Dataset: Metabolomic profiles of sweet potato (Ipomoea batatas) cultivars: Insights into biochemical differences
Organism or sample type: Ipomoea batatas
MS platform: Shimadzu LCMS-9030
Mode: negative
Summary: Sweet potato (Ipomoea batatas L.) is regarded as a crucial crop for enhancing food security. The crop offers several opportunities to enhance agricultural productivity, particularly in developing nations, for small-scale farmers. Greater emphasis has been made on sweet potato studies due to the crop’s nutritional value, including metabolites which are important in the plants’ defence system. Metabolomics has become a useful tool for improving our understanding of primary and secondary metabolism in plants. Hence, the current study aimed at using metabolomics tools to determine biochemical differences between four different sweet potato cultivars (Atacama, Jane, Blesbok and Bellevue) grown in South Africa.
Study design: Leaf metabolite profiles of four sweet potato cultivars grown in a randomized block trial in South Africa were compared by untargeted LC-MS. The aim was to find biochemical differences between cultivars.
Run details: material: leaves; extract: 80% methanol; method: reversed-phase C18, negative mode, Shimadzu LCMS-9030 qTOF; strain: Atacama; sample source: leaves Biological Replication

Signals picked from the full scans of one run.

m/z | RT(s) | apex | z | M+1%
447.6939 | 418 | 1.4e3 | - | -
951.5588 | 418 | 1.4e3 | - | -
481.0600 | 418 | 1.3e3 | - | -
445.1769 | 418 | 3.6e3 | - | -
445.9010 | 418 | 2.7e3 | - | -
446.5219 | 419 | 1.9e3 | - | -
152.9956 | 419 | 1.2e3 | - | -
605.2370 | 419 | 1.1e3 | - | -
503.1956 | 419 | 1.0e3 | - | -
555.1330 | 419 | 2.8e3 | - | -
565.1395 | 419 | 2.2e3 | - | -
595.1916 | 419 | 1.8e3 | - | -
587.1688 | 419 | 1.5e3 | - | -
436.2447 | 419 | 1.3e3 | - | -
434.6791 | 419 | 1.2e3 | - | -
555.1664 | 419 | 3.0e3 | - | -
901.4646 | 419 | 2.7e3 | - | -
531.2134 | 419 | 1.7e3 | - | -
574.1663 | 419 | 1.2e3 | - | -
501.2246 | 420 | 4.2e3 | 1 | 24
445.1838 | 420 | 2.8e3 | - | -
938.5579 | 420 | 1.8e3 | 1 | 50
447.1459 | 420 | 1.8e3 | - | -
446.3956 | 420 | 1.5e3 | - | -
950.5577 | 420 | 2.4e3 | - | -
853.4667 | 420 | 1.9e3 | 1 | 42
604.2363 | 420 | 1.9e3 | - | -
448.1145 | 420 | 1.2e3 | - | -
434.5830 | 420 | 1.0e3 | - | -
447.3312 | 420 | 1.0e3 | - | -
543.1680 | 420 | 2.7e3 | - | -
902.4677 | 420 | 1.7e3 | - | -
864.3924 | 420 | 1.6e3 | - | -
446.9716 | 420 | 1.3e3 | - | -
537.3286 | 420 | 1.1e3 | - | -
595.2412 | 420 | 1.0e3 | - | -
566.1349 | 420 | 2.7e3 | - | -
446.1465 | 420 | 1.6e3 | - | -
590.1609 | 420 | 1.4e3 | - | -
443.2962 | 420 | 1.4e3 | - | -
